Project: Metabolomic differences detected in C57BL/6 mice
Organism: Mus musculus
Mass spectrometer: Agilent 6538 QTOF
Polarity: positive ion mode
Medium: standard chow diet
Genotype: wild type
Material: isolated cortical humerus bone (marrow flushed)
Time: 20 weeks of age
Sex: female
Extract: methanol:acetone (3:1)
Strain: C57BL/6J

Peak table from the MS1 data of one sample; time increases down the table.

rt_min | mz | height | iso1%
7.02 | 538.414 | 1.2e3 | -
7.02 | 240.996 | 1.1e3 | -
7.04 | 603.292 | 6.3e3 | -
7.04 | 239.234 | 6.2e3 | -
7.04 | 459.241 | 4.1e3 | -
7.04 | 588.225 | 3.9e3 | -
7.04 | 275.626 | 3.9e3 | -
7.04 | 237.987 | 3.5e3 | -
7.04 | 558.285 | 3.1e3 | -
7.04 | 523.796 | 3.0e3 | -
7.04 | 240.235 | 2.3e3 | -
7.04 | 654.290 | 2.3e3 | -
7.04 | 156.517 | 1.8e3 | -
7.04 | 1099.622 | 1.8e3 | -
7.04 | 613.242 | 1.7e3 | -
7.04 | 252.954 | 1.4e3 | -
7.04 | 322.577 | 1.3e3 | -
7.04 | 221.221 | 1.1e3 | -
7.06 | 516.301 | 6.0e3 | -
7.06 | 113.105 | 1.4e3 | -
7.06 | 135.098 | 1.4e3 | -
7.08 | 532.363 | 5.9e3 | -
7.08 | 129.933 | 1.5e3 | -
7.08 | 149.940 | 1.3e3 | -
7.11 | 425.224 | 5.1e3 | 63
7.11 | 134.891 | 3.7e3 | -
7.11 | 305.148 | 2.0e3 | -
7.13 | 115.960 | 6.1e3 | -
7.13 | 623.864 | 3.9e3 | 77
7.13 | 490.283 | 3.2e3 | -
7.13 | 429.235 | 1.3e3 | -
7.13 | 634.830 | 1.2e3 | -
7.15 | 268.638 | 4.5e3 | 39
7.15 | 528.334 | 2.7e3 | -
7.15 | 445.263 | 2.0e3 | -
7.15 | 574.249 | 1.2e3 | -
7.18 | 128.960 | 5.3e3 | -
7.18 | 236.076 | 4.0e3 | -
7.18 | 260.650 | 3.2e3 | -
7.18 | 572.325 | 3.2e3 | -
7.18 | 116.947 | 2.5e3 | -
7.18 | 562.294 | 1.2e3 | -
7.18 | 252.666 | 1.2e3 | -
7.18 | 219.080 | 1.2e3 | -
7.18 | 243.936 | 1.1e3 | -
7.20 | 104.954 | 3.4e3 | -
7.22 | 289.155 | 1.6e3 | -
7.22 | 164.139 | 1.4e3 | -
7.24 | 215.119 | 2.4e3 | -
7.24 | 139.984 | 2.3e3 | -
7.24 | 197.920 | 1.8e3 | -
7.24 | 222.859 | 1.7e3 | -
7.27 | 198.121 | 2.9e3 | -
7.27 | 146.064 | 2.5e3 | -
7.27 | 158.959 | 1.9e3 | -
7.27 | 138.965 | 1.3e3 | -
7.27 | 285.276 | 1.1e3 | -
7.29 | 193.923 | 3.7e3 | -
7.29 | 154.129 | 1.9e3 | -
7.31 | 220.860 | 2.1e3 | -
7.33 | 439.900 | 5.5e3 | 63
7.33 | 645.875 | 3.6e3 | 58
7.33 | 167.152 | 1.7e3 | -
7.33 | 222.854 | 1.6e3 | -
7.33 | 141.134 | 1.2e3 | -
7.36 | 147.087 | 6.6e3 | -
7.36 | 175.118 | 4.7e3 | -
7.36 | 248.855 | 1.6e3 | -
7.36 | 213.861 | 1.3e3 | -
7.38 | 214.136 | 3.3e3 | -
7.38 | 305.148 | 1.9e3 | -
7.38 | 245.133 | 1.7e3 | -
7.38 | 129.929 | 1.5e3 | -
7.40 | 254.866 | 1.7e3 | -
7.40 | 301.134 | 1.3e3 | -
7.43 | 139.100 | 3.3e3 | -
7.43 | 132.075 | 1.3e3 | -
7.47 | 160.947 | 3.0e3 | -
7.47 | 278.886 | 1.4e3 | -
7.47 | 172.130 | 1.1e3 | -
7.49 | 245.095 | 2.0e3 | -
7.49 | 222.859 | 1.9e3 | -
7.49 | 150.933 | 1.2e3 | -
7.49 | 262.129 | 1.1e3 | -
7.52 | 670.365 | 6.5e3 | 65
7.52 | 454.572 | 5.4e3 | 68
7.52 | 667.891 | 2.5e3 | 56
7.52 | 220.854 | 2.5e3 | -
7.52 | 161.106 | 1.7e3 | -
7.54 | 455.247 | 1.9e3 | -
7.54 | 151.126 | 1.4e3 | -
7.54 | 238.863 | 1.3e3 | -
7.54 | 193.159 | 1.2e3 | -
7.54 | 241.877 | 1.1e3 | -
7.56 | 349.176 | 1.3e3 | -
7.56 | 194.932 | 1.3e3 | -
7.58 | 116.069 | 2.0e3 | -
7.58 | 262.918 | 1.9e3 | -
7.58 | 129.929 | 1.8e3 | -
7.58 | 337.097 | 1.1e3 | -
7.61 | 285.271 | 1.4e3 | -
7.61 | 129.933 | 1.3e3 | -
7.61 | 324.886 | 1.2e3 | -
7.61 | 101.114 | 1.1e3 | -
7.63 | 288.918 | 3.3e3 | -
7.63 | 223.873 | 1.3e3 | -
7.65 | 232.886 | 2.6e3 | -
7.65 | 300.868 | 1.5e3 | -
7.68 | 248.893 | 2.8e3 | -
7.68 | 150.933 | 1.3e3 | -
7.70 | 113.105 | 1.3e3 | -
7.70 | 335.860 | 1.1e3 | -
7.72 | 120.964 | 5.6e3 | -
7.72 | 692.378 | 5.5e3 | 72
7.72 | 689.901 | 1.9e3 | -
7.74 | 184.883 | 2.2e3 | -
7.74 | 151.935 | 1.6e3 | -
7.74 | 158.946 | 1.4e3 | -
7.74 | 283.874 | 1.4e3 | -
7.74 | 112.083 | 1.2e3 | -
7.77 | 141.953 | 5.9e3 | -
7.77 | 159.965 | 1.7e3 | -
7.79 | 178.884 | 3.2e3 | -
7.79 | 130.998 | 1.9e3 | -
7.79 | 222.854 | 1.8e3 | -
7.79 | 161.981 | 1.3e3 | -
7.81 | 143.995 | 5.5e3 | -
7.81 | 204.884 | 5.4e3 | -
7.83 | 272.873 | 1.8e3 | -
7.83 | 292.869 | 1.7e3 | -
7.83 | 245.133 | 1.5e3 | -
7.83 | 308.841 | 1.5e3 | -
7.86 | 160.982 | 3.9e3 | -
7.86 | 318.871 | 2.2e3 | -
7.86 | 241.877 | 1.4e3 | -
7.86 | 298.875 | 1.3e3 | -
7.88 | 205.905 | 3.7e3 | -
7.88 | 186.898 | 1.3e3 | -
7.88 | 167.152 | 1.3e3 | -
7.90 | 231.905 | 5.2e3 | -
7.90 | 245.013 | 5.2e3 | -
7.90 | 714.394 | 3.4e3 | 80
7.90 | 254.965 | 2.3e3 | -
7.90 | 149.935 | 2.0e3 | -
7.90 | 104.951 | 1.8e3 | -
7.90 | 711.915 | 1.4e3 | -
7.90 | 322.946 | 1.3e3 | -
7.92 | 115.960 | 5.3e3 | -
7.92 | 221.874 | 2.4e3 | -
7.92 | 138.965 | 1.8e3 | -
7.92 | 338.919 | 1.2e3 | -
7.95 | 144.923 | 2.0e3 | -
7.95 | 206.880 | 1.5e3 | -
7.95 | 336.969 | 1.3e3 | -
7.97 | 162.916 | 4.6e3 | -
7.97 | 174.874 | 4.4e3 | -
7.97 | 156.074 | 3.6e3 | -
7.97 | 197.891 | 2.0e3 | -
7.97 | 161.977 | 2.0e3 | -
7.97 | 126.097 | 1.4e3 | -
7.97 | 285.276 | 1.2e3 | -
7.97 | 176.889 | 1.1e3 | -
7.97 | 132.899 | 1.1e3 | -
7.99 | 141.957 | 5.5e3 | -
7.99 | 217.103 | 4.7e3 | -
7.99 | 168.111 | 1.8e3 | -
7.99 | 280.020 | 1.1e3 | -
8.02 | 223.030 | 2.8e3 | -
8.02 | 179.904 | 1.7e3 | -
8.02 | 129.933 | 1.5e3 | -
8.02 | 324.886 | 1.4e3 | -
8.02 | 172.861 | 1.2e3 | -
8.02 | 151.126 | 1.1e3 | -
8.06 | 115.975 | 6.3e3 | -
8.06 | 498.596 | 5.7e3 | -
8.06 | 125.984 | 3.7e3 | -
8.06 | 305.154 | 2.0e3 | -
8.06 | 496.951 | 1.9e3 | -
8.06 | 213.886 | 1.3e3 | -
8.06 | 278.886 | 1.3e3 | -
8.08 | 736.406 | 2.7e3 | -
8.08 | 198.125 | 1.8e3 | -
8.08 | 170.087 | 1.5e3 | -
8.08 | 177.955 | 1.5e3 | -
8.11 | 217.097 | 4.6e3 | 18
8.11 | 220.880 | 3.8e3 | -
8.11 | 241.125 | 2.6e3 | -
8.11 | 243.893 | 1.3e3 | -
8.15 | 109.073 | 3.6e3 | -
8.15 | 266.880 | 1.6e3 | -
8.15 | 308.841 | 1.3e3 | -
8.15 | 146.081 | 1.2e3 | -
8.15 | 186.898 | 1.1e3 | -
8.17 | 130.084 | 3.6e3 | -
8.17 | 324.886 | 1.4e3 | -
8.17 | 292.869 | 1.4e3 | -
8.17 | 234.902 | 1.2e3 | -
8.20 | 123.962 | 5.7e3 | -
8.20 | 140.915 | 3.1e3 | -
8.20 | 116.102 | 2.2e3 | -
8.20 | 252.832 | 1.2e3 | -
8.20 | 172.130 | 1.2e3 | -
8.22 | 107.947 | 5.7e3 | -
8.22 | 256.902 | 2.8e3 | -
8.22 | 246.857 | 2.2e3 | -
8.22 | 226.152 | 2.0e3 | -
8.24 | 142.974 | 5.0e3 | -
8.24 | 193.923 | 3.2e3 | -
8.24 | 413.261 | 1.6e3 | -
8.24 | 330.906 | 1.1e3 | -
8.27 | 283.874 | 1.7e3 | -
8.29 | 126.089 | 2.1e3 | -
8.29 | 213.881 | 1.4e3 | -
8.31 | 135.102 | 1.5e3 | -
8.31 | 206.885 | 1.4e3 | -
8.31 | 154.899 | 1.3e3 | -
8.33 | 132.063 | 1.3e3 | -
8.36 | 108.957 | 4.7e3 | -
8.36 | 201.883 | 2.4e3 | -
8.36 | 129.929 | 1.2e3 | -
8.38 | 213.886 | 1.2e3 | -
8.40 | 173.076 | 1.3e3 | -
8.42 | 115.960 | 5.7e3 | -
8.42 | 526.298 | 2.7e3 | 55
8.42 | 190.846 | 1.5e3 | -
8.42 | 323.221 | 1.3e3 | -
8.45 | 245.133 | 1.8e3 | -
8.45 | 780.430 | 1.4e3 | -
8.45 | 191.856 | 1.2e3 | -
8.47 | 182.958 | 1.6e3 | -
8.49 | 134.891 | 5.3e3 | -
8.49 | 217.103 | 3.9e3 | 22
8.49 | 161.101 | 1.9e3 | -
8.49 | 241.877 | 1.4e3 | -
8.49 | 198.125 | 1.4e3 | -
8.49 | 195.924 | 1.3e3 | -
8.52 | 130.155 | 2.4e3 | -
8.52 | 121.964 | 1.7e3 | -
8.52 | 172.856 | 1.6e3 | -
8.52 | 161.981 | 1.4e3 | -
8.52 | 234.902 | 1.3e3 | -
8.52 | 222.854 | 1.3e3 | -
8.52 | 298.875 | 1.2e3 | -
8.52 | 154.903 | 1.2e3 | -
8.54 | 197.886 | 1.4e3 | -
8.54 | 292.875 | 1.2e3 | -
8.56 | 220.875 | 3.4e3 | -
8.56 | 151.121 | 1.1e3 | -
8.58 | 285.276 | 1.3e3 | -
8.61 | 542.627 | 7.0e3 | 69
8.61 | 541.307 | 1.9e3 | -
8.61 | 272.873 | 1.8e3 | -
8.61 | 172.861 | 1.3e3 | -
8.63 | 236.851 | 3.1e3 | -
8.63 | 305.154 | 1.9e3 | -
8.63 | 194.932 | 1.3e3 | -
8.63 | 106.062 | 1.3e3 | -
8.63 | 355.279 | 1.1e3 | -
8.63 | 291.187 | 1.1e3 | -
8.65 | 305.148 | 1.9e3 | -
8.65 | 157.891 | 1.2e3 | -
8.65 | 239.234 | 1.2e3 | -
8.67 | 237.869 | 1.3e3 | -
8.70 | 104.954 | 2.1e3 | -
8.72 | 139.100 | 2.3e3 | -
8.72 | 158.946 | 1.6e3 | -
8.72 | 177.950 | 1.5e3 | -
8.74 | 141.957 | 5.2e3 | -
8.76 | 557.299 | 6.1e3 | 84
8.76 | 193.928 | 4.5e3 | -
8.76 | 140.915 | 2.2e3 | -
8.76 | 298.869 | 1.3e3 | -
8.79 | 193.923 | 4.1e3 | -
8.79 | 555.650 | 3.0e3 | 55
8.79 | 128.960 | 2.9e3 | -
8.79 | 324.886 | 1.8e3 | -
8.79 | 161.106 | 1.3e3 | -
8.81 | 194.879 | 1.5e3 | -
8.83 | 213.886 | 1.5e3 | -
8.83 | 132.899 | 1.4e3 | -
8.83 | 282.856 | 1.3e3 | -
8.83 | 151.126 | 1.3e3 | -
8.86 | 226.948 | 2.1e3 | -
8.88 | 245.095 | 1.4e3 | -
8.88 | 218.869 | 1.4e3 | -
8.90 | 177.955 | 1.7e3 | -
8.90 | 138.961 | 1.4e3 | -
8.90 | 254.866 | 1.1e3 | -
8.92 | 175.915 | 5.4e3 | -
8.92 | 217.097 | 3.5e3 | -
8.92 | 195.929 | 1.4e3 | -
8.92 | 334.847 | 1.3e3 | -
8.95 | 571.976 | 4.7e3 | -
8.95 | 148.906 | 1.1e3 | -
8.97 | 140.919 | 2.0e3 | -
8.97 | 572.649 | 2.0e3 | -
8.97 | 570.322 | 1.5e3 | -
8.97 | 191.938 | 1.2e3 | -
8.99 | 120.964 | 6.0e3 | -
8.99 | 133.072 | 1.5e3 | -
8.99 | 193.159 | 1.2e3 | -
9.01 | 115.975 | 4.6e3 | -
9.04 | 204.889 | 2.9e3 | -
9.04 | 166.128 | 2.8e3 | -
9.04 | 305.148 | 1.7e3 | -
9.04 | 216.918 | 1.2e3 | -
9.06 | 172.856 | 1.4e3 | -
9.06 | 239.234 | 1.3e3 | -
9.08 | 186.898 | 1.4e3 | -
9.08 | 121.964 | 1.3e3 | -
9.08 | 283.874 | 1.3e3 | -
9.11 | 108.957 | 5.3e3 | -
9.11 | 152.901 | 4.4e3 | -
9.11 | 586.649 | 3.3e3 | 110
9.11 | 285.276 | 1.5e3 | -
9.11 | 178.889 | 1.5e3 | -
9.13 | 585.336 | 1.4e3 | -
9.13 | 289.119 | 1.2e3 | -
9.15 | 172.861 | 1.7e3 | -
9.17 | 243.936 | 1.4e3 | -
9.20 | 139.100 | 2.6e3 | -
9.20 | 305.154 | 1.3e3 | -
9.20 | 178.884 | 1.3e3 | -
9.22 | 234.902 | 1.6e3 | -
9.22 | 200.852 | 1.6e3 | -
9.22 | 154.899 | 1.3e3 | -
9.24 | 280.084 | 6.0e3 | -
9.24 | 204.884 | 3.6e3 | -
9.24 | 289.155 | 1.6e3 | -
9.24 | 285.271 | 1.1e3 | -
9.26 | 111.940 | 5.1e3 | -
9.26 | 110.941 | 4.3e3 | -
9.26 | 601.329 | 3.0e3 | 86
9.26 | 600.008 | 1.7e3 | -
9.26 | 116.970 | 1.6e3 | -
9.26 | 213.881 | 1.5e3 | -
9.29 | 193.923 | 3.7e3 | -
9.29 | 184.070 | 1.9e3 | -
9.29 | 140.915 | 1.9e3 | -
9.29 | 197.891 | 1.8e3 | -
9.29 | 245.095 | 1.7e3 | -
9.29 | 262.129 | 1.4e3 | -
9.31 | 241.877 | 1.6e3 | -
9.31 | 305.148 | 1.4e3 | -
9.33 | 177.955 | 1.4e3 | -
9.36 | 132.063 | 1.7e3 | -
9.40 | 232.886 | 1.5e3 | -
9.42 | 616.001 | 2.8e3 | -
9.42 | 116.947 | 2.0e3 | -
9.42 | 129.929 | 1.4e3 | -
9.42 | 216.918 | 1.2e3 | -
9.42 | 282.902 | 1.1e3 | -
9.45 | 148.110 | 2.5e3 | -
9.45 | 194.932 | 1.8e3 | -
9.47 | 158.946 | 1.4e3 | -
9.49 | 193.928 | 3.8e3 | -
9.51 | 134.891 | 4.8e3 | -
9.51 | 226.158 | 1.6e3 | -
9.51 | 241.882 | 1.6e3 | -
9.56 | 217.103 | 3.8e3 | -
9.58 | 176.141 | 1.3e3 | -
9.58 | 195.924 | 1.2e3 | -
9.60 | 154.899 | 1.2e3 | -
9.63 | 120.964 | 5.8e3 | -
9.63 | 116.970 | 1.2e3 | -
9.65 | 254.866 | 1.3e3 | -
9.67 | 115.956 | 4.6e3 | -
9.70 | 139.104 | 2.4e3 | -
9.72 | 132.899 | 1.6e3 | -
9.74 | 141.953 | 4.0e3 | -
9.74 | 172.861 | 2.0e3 | -
9.76 | 107.947 | 4.3e3 | -
9.76 | 489.759 | 2.0e3 | -
9.76 | 245.095 | 1.9e3 | -
9.76 | 104.951 | 1.1e3 | -
9.79 | 123.962 | 6.3e3 | -
9.79 | 285.276 | 1.6e3 | -
9.79 | 198.125 | 1.5e3 | -
9.79 | 289.119 | 1.3e3 | -
9.81 | 213.886 | 2.3e3 | -
9.81 | 128.956 | 1.9e3 | -
9.81 | 272.873 | 1.3e3 | -
9.83 | 117.957 | 1.3e3 | -
9.85 | 660.362 | 1.4e3 | -
9.85 | 104.954 | 1.4e3 | -
9.85 | 179.904 | 1.3e3 | -
9.85 | 190.846 | 1.2e3 | -
9.90 | 139.100 | 2.3e3 | -
9.92 | 115.956 | 4.2e3 | -
9.92 | 151.126 | 1.1e3 | -
9.92 | 232.886 | 1.1e3 | -
9.97 | 120.968 | 4.4e3 | -
9.97 | 1559.910 | 1.7e3 | -
9.99 | 179.909 | 1.1e3 | -
10.01 | 1259.932 | 2.5e3 | 39
10.01 | 158.959 | 2.0e3 | -
10.01 | 139.104 | 2.0e3 | -
10.04 | 299.892 | 1.1e3 | -
10.06 | 141.957 | 3.4e3 | -
10.06 | 204.889 | 1.9e3 | -
